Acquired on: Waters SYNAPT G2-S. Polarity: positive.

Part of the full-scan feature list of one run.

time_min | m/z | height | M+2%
10.51 | 257.100 | 3.4e2 | -
10.51 | 557.091 | 3.2e2 | -
10.51 | 173.107 | 3.1e2 | -
10.57 | 802.793 | 4.0e2 | -
10.57 | 165.139 | 3.2e2 | -
10.57 | 468.806 | 3.1e2 | -
10.57 | 164.082 | 2.3e2 | -
10.57 | 465.173 | 2.1e2 | -
10.65 | 171.100 | 1.7e3 | -
10.65 | 271.187 | 1.1e3 | -
10.65 | 133.064 | 7.8e2 | -
10.65 | 304.299 | 5.6e2 | -
10.65 | 218.919 | 5.6e2 | -
10.65 | 354.893 | 4.5e2 | -
10.65 | 359.105 | 4.5e2 | -
10.65 | 126.086 | 3.7e2 | -
10.65 | 190.134 | 3.3e2 | -
10.65 | 100.076 | 2.9e2 | -
10.65 | 844.780 | 2.9e2 | -
10.65 | 274.098 | 2.2e2 | -
10.71 | 333.332 | 4.8e2 | -
10.79 | 553.378 | 1.9e3 | -
10.79 | 213.146 | 1.1e3 | -
10.79 | 331.208 | 1.0e3 | -
10.79 | 136.087 | 5.4e2 | -
10.79 | 329.228 | 4.9e2 | -
10.79 | 702.862 | 3.9e2 | -
10.79 | 762.572 | 3.5e2 | -
10.79 | 260.899 | 3.4e2 | -
10.79 | 336.128 | 3.4e2 | -
10.79 | 168.113 | 3.1e2 | -
10.79 | 273.129 | 3.0e2 | -
10.79 | 299.106 | 2.6e2 | -
10.79 | 130.159 | 2.6e2 | -
10.79 | 391.158 | 2.1e2 | -
10.84 | 162.104 | 8.6e2 | -
10.84 | 650.846 | 6.6e2 | -
10.84 | 151.087 | 4.6e2 | -
10.84 | 138.092 | 3.8e2 | -
10.84 | 359.205 | 3.7e2 | -
10.84 | 624.843 | 3.6e2 | -
10.84 | 533.218 | 3.6e2 | -
10.84 | 159.099 | 3.1e2 | -
10.84 | 577.243 | 2.4e2 | -
10.84 | 831.683 | 2.2e2 | -
10.84 | 376.258 | 2.1e2 | -
10.92 | 381.109 | 6.1e2 | -
10.92 | 530.847 | 5.8e2 | -
10.92 | 350.254 | 5.8e2 | -
10.92 | 478.831 | 5.2e2 | -
10.92 | 152.082 | 4.2e2 | -
10.92 | 787.585 | 4.0e2 | -
10.92 | 290.073 | 3.4e2 | -
10.92 | 377.176 | 3.2e2 | -
10.92 | 207.097 | 2.6e2 | -
10.92 | 361.236 | 2.2e2 | -
10.98 | 230.247 | 1.3e3 | -
10.98 | 315.177 | 1.1e3 | -
10.98 | 125.091 | 9.2e2 | -
10.98 | 215.089 | 9.1e2 | -
10.98 | 166.097 | 8.5e2 | -
10.98 | 285.203 | 8.4e2 | -
10.98 | 598.833 | 7.2e2 | -
10.98 | 566.883 | 6.4e2 | -
10.98 | 702.857 | 4.5e2 | -
10.98 | 761.566 | 4.5e2 | -
10.98 | 135.092 | 3.9e2 | -
10.98 | 153.067 | 2.6e2 | -
10.98 | 373.120 | 2.5e2 | -
11.04 | 582.400 | 1.4e3 | -
11.04 | 178.134 | 5.7e2 | -
11.04 | 449.197 | 4.8e2 | -
11.04 | 745.595 | 4.4e2 | -
11.04 | 191.117 | 3.7e2 | -
11.04 | 386.842 | 3.5e2 | -
11.04 | 677.476 | 3.1e2 | -
11.04 | 155.118 | 3.0e2 | -
11.04 | 206.129 | 2.6e2 | -
11.04 | 152.107 | 2.5e2 | -
11.04 | 609.260 | 2.4e2 | -
11.04 | 176.142 | 2.1e2 | -
11.04 | 255.056 | 1.9e2 | -
11.12 | 179.064 | 1.8e3 | -
11.12 | 257.136 | 1.7e3 | -
11.12 | 111.092 | 1.3e3 | -
11.12 | 152.118 | 8.7e2 | -
11.12 | 227.125 | 5.6e2 | -
11.12 | 191.129 | 5.0e2 | -
11.12 | 277.104 | 4.7e2 | -
11.12 | 195.124 | 4.6e2 | -
11.12 | 182.058 | 4.1e2 | -
11.12 | 152.063 | 2.8e2 | -
11.12 | 177.102 | 2.8e2 | -
11.12 | 177.138 | 2.7e2 | -
11.18 | 123.092 | 1.7e3 | -
11.18 | 361.146 | 1.4e3 | -
11.18 | 138.103 | 1.4e3 | -
11.18 | 218.108 | 9.2e2 | -
11.18 | 634.871 | 4.1e2 | -
11.18 | 489.192 | 3.2e2 | -
11.18 | 249.147 | 3.0e2 | -
11.18 | 299.147 | 3.0e2 | -
11.18 | 714.749 | 2.6e2 | -
11.18 | 253.141 | 2.4e2 | -
11.18 | 832.682 | 2.0e2 | -
11.18 | 184.980 | 1.9e2 | -
11.25 | 177.114 | 7.4e2 | -
11.25 | 792.765 | 4.0e2 | -
11.25 | 410.853 | 3.9e2 | -
11.25 | 776.793 | 3.7e2 | -
11.25 | 241.105 | 3.0e2 | -
11.25 | 279.155 | 3.0e2 | -
11.25 | 448.885 | 2.4e2 | -
11.31 | 271.151 | 1.1e3 | -
11.31 | 270.977 | 6.1e2 | -
11.31 | 786.821 | 5.1e2 | -
11.31 | 190.109 | 4.9e2 | -
11.31 | 190.134 | 3.1e2 | -
11.31 | 464.859 | 2.8e2 | -
11.31 | 182.129 | 1.9e2 | -
11.39 | 367.151 | 9.0e2 | -
11.39 | 609.446 | 7.8e2 | -
11.39 | 610.181 | 5.9e2 | -
11.39 | 734.808 | 5.8e2 | -
11.39 | 373.218 | 5.5e2 | -
11.39 | 350.256 | 4.7e2 | -
11.39 | 309.204 | 4.0e2 | -
11.39 | 682.790 | 3.1e2 | -
11.39 | 299.183 | 2.8e2 | -
11.39 | 312.260 | 2.6e2 | -
11.39 | 113.071 | 2.3e2 | -
11.45 | 165.102 | 4.7e2 | -
11.45 | 455.310 | 4.2e2 | -
11.45 | 300.883 | 3.8e2 | -
11.45 | 342.862 | 3.5e2 | -
11.45 | 844.787 | 3.4e2 | -
11.45 | 172.152 | 3.2e2 | -
11.45 | 154.098 | 3.0e2 | -
11.45 | 766.760 | 2.8e2 | -
11.45 | 846.706 | 2.8e2 | -
11.45 | 228.231 | 2.8e2 | -
11.45 | 163.086 | 2.7e2 | -
11.51 | 149.108 | 4.8e2 | -
11.51 | 303.104 | 4.6e2 | -
11.51 | 383.125 | 4.2e2 | -
11.51 | 122.071 | 4.2e2 | -
11.51 | 802.791 | 3.3e2 | -
11.51 | 792.776 | 3.2e2 | -
11.51 | 104.070 | 3.1e2 | -
11.51 | 359.206 | 3.0e2 | -
11.58 | 162.103 | 9.7e2 | -
11.58 | 125.071 | 6.8e2 | -
11.58 | 201.110 | 6.6e2 | -
11.58 | 161.107 | 5.2e2 | -
11.58 | 169.134 | 3.7e2 | -
11.58 | 292.072 | 2.7e2 | -
11.58 | 176.081 | 2.5e2 | -
11.58 | 803.646 | 2.4e2 | -
11.58 | 182.191 | 2.1e2 | -
11.64 | 112.896 | 9.2e2 | -
11.64 | 410.846 | 5.5e2 | -
11.64 | 150.977 | 5.1e2 | -
11.64 | 180.101 | 3.3e2 | -
11.64 | 396.873 | 2.9e2 | -
11.64 | 210.085 | 2.9e2 | -
11.72 | 136.022 | 7.5e2 | -
11.72 | 124.076 | 4.5e2 | -
11.72 | 493.119 | 2.9e2 | -
11.72 | 489.195 | 2.8e2 | -
11.72 | 299.110 | 2.7e2 | -
11.72 | 102.128 | 2.6e2 | -
11.72 | 509.093 | 2.3e2 | -
11.78 | 425.134 | 7.7e2 | -
11.78 | 368.424 | 5.0e2 | -
11.78 | 441.107 | 4.3e2 | -
11.78 | 194.129 | 3.8e2 | -
11.78 | 274.098 | 2.9e2 | -
11.86 | 469.326 | 7.1e2 | -
11.86 | 389.094 | 6.8e2 | -
11.86 | 114.091 | 4.1e2 | -
11.86 | 380.901 | 3.8e2 | -
11.86 | 221.116 | 3.4e2 | -
11.86 | 162.128 | 2.9e2 | -
11.86 | 164.082 | 2.8e2 | -
11.86 | 208.144 | 2.7e2 | -
11.86 | 789.637 | 2.2e2 | -
11.91 | 373.120 | 1.8e3 | -
11.91 | 201.073 | 1.5e3 | -
11.91 | 485.300 | 6.9e2 | -
11.91 | 414.272 | 3.6e2 | -
11.91 | 257.100 | 3.3e2 | -
11.91 | 316.182 | 3.0e2 | -
11.91 | 227.129 | 2.9e2 | -
11.91 | 282.279 | 2.3e2 | -
11.91 | 100.075 | 2.2e2 | -
11.97 | 245.099 | 1.3e3 | -
11.97 | 187.094 | 7.6e2 | -
11.97 | 286.951 | 4.6e2 | -
11.97 | 167.118 | 4.0e2 | -
11.97 | 152.108 | 3.7e2 | -
11.97 | 249.048 | 3.3e2 | -
11.97 | 273.130 | 3.2e2 | -
11.97 | 818.768 | 3.1e2 | -
11.97 | 192.174 | 3.0e2 | -
11.97 | 714.749 | 1.7e2 | -
11.97 | 817.652 | 1.5e2 | -
12.05 | 705.128 | 2.3e3 | 57
12.05 | 189.051 | 3.7e2 | -
12.05 | 726.776 | 3.3e2 | -
12.05 | 271.114 | 2.4e2 | -
12.11 | 355.152 | 7.3e2 | -
12.11 | 139.098 | 5.9e2 | -
12.11 | 163.123 | 5.5e2 | -
12.11 | 140.068 | 5.4e2 | -
12.11 | 347.130 | 4.7e2 | -
12.11 | 168.113 | 3.8e2 | -
12.11 | 371.127 | 3.8e2 | -
12.11 | 802.800 | 3.1e2 | -
12.11 | 428.825 | 2.8e2 | -
12.19 | 109.076 | 1.1e3 | -
12.19 | 103.076 | 5.0e2 | -
12.19 | 337.235 | 4.7e2 | -
12.19 | 213.150 | 4.4e2 | -
12.19 | 172.112 | 3.4e2 | -
12.19 | 682.793 | 3.0e2 | -
12.19 | 533.219 | 2.7e2 | -
12.19 | 374.121 | 2.5e2 | -
12.19 | 818.665 | 2.5e2 | -
12.19 | 198.128 | 2.0e2 | -
12.24 | 280.097 | 6.6e2 | -
12.24 | 612.186 | 4.1e2 | -
12.24 | 134.096 | 3.2e2 | -
12.24 | 831.683 | 3.0e2 | -
12.24 | 192.150 | 2.9e2 | -
12.24 | 126.111 | 2.1e2 | -
12.24 | 141.102 | 1.8e2 | -
12.32 | 261.130 | 1.1e3 | -
12.32 | 175.085 | 2.7e2 | -
12.32 | 217.131 | 2.7e2 | -
12.32 | 443.333 | 2.5e2 | -
12.32 | 747.553 | 1.8e2 | -
12.38 | 216.126 | 5.9e2 | -
12.38 | 326.375 | 5.3e2 | -
12.38 | 107.060 | 4.8e2 | -
12.38 | 156.080 | 4.1e2 | -
12.38 | 750.784 | 3.3e2 | -
12.38 | 305.158 | 2.8e2 | -
12.38 | 356.190 | 2.6e2 | -
12.38 | 126.067 | 2.4e2 | -
12.38 | 167.091 | 2.3e2 | -
12.38 | 180.067 | 2.2e2 | -
12.38 | 302.167 | 2.0e2 | -
12.44 | 329.156 | 3.8e2 | -
12.44 | 153.064 | 3.1e2 | -
12.44 | 350.268 | 2.7e2 | -
12.44 | 789.589 | 2.7e2 | -
12.44 | 266.842 | 2.6e2 | -
12.52 | 150.102 | 1.1e3 | -
12.52 | 150.128 | 6.4e2 | -
12.52 | 776.792 | 3.5e2 | -
12.52 | 221.163 | 3.1e2 | -
12.52 | 291.156 | 2.4e2 | -
12.57 | 701.405 | 2.2e3 | -
12.57 | 122.096 | 2.0e3 | -
12.57 | 110.071 | 1.1e3 | -
12.57 | 137.107 | 1.1e3 | -
12.57 | 147.092 | 5.7e2 | -
12.57 | 203.130 | 4.3e2 | -
12.57 | 292.072 | 2.8e2 | -
12.65 | 175.132 | 6.0e2 | -
12.65 | 227.125 | 4.2e2 | -
12.65 | 572.835 | 4.1e2 | -
12.65 | 787.581 | 4.1e2 | -
12.65 | 289.068 | 3.8e2 | -
12.65 | 640.814 | 3.4e2 | -
12.65 | 691.486 | 3.2e2 | -
12.65 | 127.086 | 3.2e2 | -
12.65 | 353.206 | 2.9e2 | -
12.65 | 163.086 | 2.6e2 | -
12.65 | 190.108 | 2.5e2 | -
12.71 | 429.241 | 7.9e2 | -
12.71 | 174.082 | 7.7e2 | -
12.71 | 216.128 | 6.8e2 | -
12.71 | 333.093 | 6.5e2 | -
12.71 | 167.079 | 4.9e2 | -
12.71 | 313.163 | 4.8e2 | -
12.71 | 183.094 | 3.6e2 | -
12.71 | 401.140 | 2.9e2 | -
12.71 | 137.071 | 2.4e2 | -
12.71 | 232.129 | 2.3e2 | -
12.79 | 758.216 | 1.3e3 | 68
12.79 | 779.147 | 6.8e2 | 60
12.79 | 759.212 | 5.9e2 | -
12.79 | 289.127 | 5.5e2 | -
12.79 | 180.113 | 5.1e2 | -
12.79 | 287.145 | 4.6e2 | -
12.79 | 262.179 | 4.5e2 | -
12.79 | 171.063 | 3.6e2 | -
12.79 | 205.109 | 3.0e2 | -
12.79 | 100.957 | 2.9e2 | -
12.79 | 256.263 | 2.7e2 | -
12.79 | 166.133 | 2.5e2 | -
12.79 | 327.380 | 2.2e2 | -
12.85 | 377.120 | 7.9e2 | -
12.85 | 149.082 | 6.8e2 | -
12.85 | 255.119 | 6.0e2 | -
12.85 | 164.118 | 5.7e2 | -
12.85 | 177.102 | 4.4e2 | -
12.85 | 184.111 | 3.2e2 | -
12.85 | 359.201 | 3.1e2 | -
12.85 | 609.255 | 2.5e2 | -
12.85 | 307.188 | 2.3e2 | -
12.90 | 301.162 | 1.1e3 | -
12.90 | 354.284 | 8.7e2 | -
12.90 | 151.123 | 7.6e2 | -
12.90 | 421.145 | 5.2e2 | -
12.90 | 761.567 | 4.8e2 | -
12.90 | 305.158 | 4.1e2 | -
12.90 | 199.094 | 3.9e2 | -
12.90 | 155.155 | 3.8e2 | -
12.90 | 190.134 | 3.8e2 | -
12.90 | 350.252 | 3.6e2 | -
12.90 | 293.172 | 3.4e2 | -
12.98 | 125.107 | 1.5e3 | -
12.98 | 153.102 | 4.8e2 | -
12.98 | 164.107 | 4.7e2 | -
12.98 | 313.235 | 4.5e2 | -
12.98 | 139.087 | 4.5e2 | -
12.98 | 360.361 | 3.9e2 | -
12.98 | 189.052 | 3.7e2 | -
12.98 | 175.096 | 3.0e2 | -
12.98 | 250.179 | 2.9e2 | -
12.98 | 465.168 | 2.6e2 | -
12.98 | 469.821 | 2.4e2 | -
12.98 | 338.108 | 2.4e2 | -
13.04 | 151.098 | 3.3e2 | -
13.04 | 152.106 | 3.1e2 | -
13.12 | 483.177 | 1.8e3 | -
13.12 | 112.896 | 1.1e3 | -
13.12 | 611.177 | 6.8e2 | -
13.12 | 114.893 | 5.4e2 | -
13.12 | 192.138 | 4.5e2 | -
13.12 | 181.109 | 3.7e2 | -
13.12 | 141.102 | 2.8e2 | -
13.18 | 213.110 | 1.7e3 | -
13.18 | 248.870 | 1.6e3 | -
13.18 | 165.113 | 1.4e3 | -
13.18 | 375.213 | 1.4e3 | -
13.18 | 234.894 | 1.2e3 | -
13.18 | 250.867 | 9.8e2 | -
13.18 | 259.916 | 9.4e2 | -
13.18 | 123.941 | 8.4e2 | -
13.18 | 139.915 | 8.2e2 | -
13.18 | 107.967 | 7.8e2 | -
13.18 | 386.842 | 6.8e2 | -
13.18 | 243.941 | 6.8e2 | -
13.18 | 438.855 | 6.7e2 | -
13.18 | 290.074 | 6.3e2 | -
13.18 | 275.889 | 6.1e2 | -
13.18 | 550.630 | 5.0e2 | -
13.18 | 803.649 | 4.3e2 | -
13.18 | 216.125 | 4.2e2 | -
13.18 | 400.820 | 4.0e2 | -
13.18 | 632.787 | 3.8e2 | -
13.18 | 187.145 | 3.5e2 | -
13.18 | 152.081 | 3.2e2 | -
13.18 | 398.241 | 2.9e2 | -
13.26 | 368.870 | 2.3e3 | -
13.26 | 436.857 | 1.9e3 | -
13.26 | 146.980 | 1.4e3 | -
13.26 | 148.087 | 1.4e3 | -
13.26 | 452.832 | 1.3e3 | -
13.26 | 410.848 | 1.3e3 | -
13.26 | 260.897 | 1.3e3 | -
13.26 | 190.911 | 1.3e3 | -
13.26 | 724.779 | 1.2e3 | -
13.26 | 682.796 | 1.2e3 | -
13.26 | 384.845 | 1.2e3 | -
13.26 | 463.877 | 1.1e3 | -
13.26 | 546.821 | 1.0e3 | -
13.26 | 766.763 | 9.1e2 | -
13.26 | 479.848 | 8.2e2 | -
13.26 | 239.089 | 8.2e2 | -
13.26 | 370.868 | 7.3e2 | -
13.26 | 124.923 | 6.9e2 | -
13.26 | 264.844 | 6.8e2 | -
13.26 | 454.829 | 6.8e2 | -
13.26 | 268.849 | 5.3e2 | -
13.26 | 672.765 | 4.8e2 | -
13.26 | 396.870 | 4.5e2 | -
13.26 | 426.829 | 4.5e2 | -
13.26 | 784.727 | 2.7e2 | -
13.26 | 818.664 | 2.5e2 | -
13.32 | 158.096 | 2.3e3 | -
13.32 | 136.112 | 1.3e3 | -
13.32 | 121.040 | 1.1e3 | -
13.32 | 134.071 | 8.9e2 | -
13.32 | 845.697 | 6.2e2 | -
13.32 | 252.876 | 3.5e2 | -
13.38 | 120.081 | 8.5e2 | -
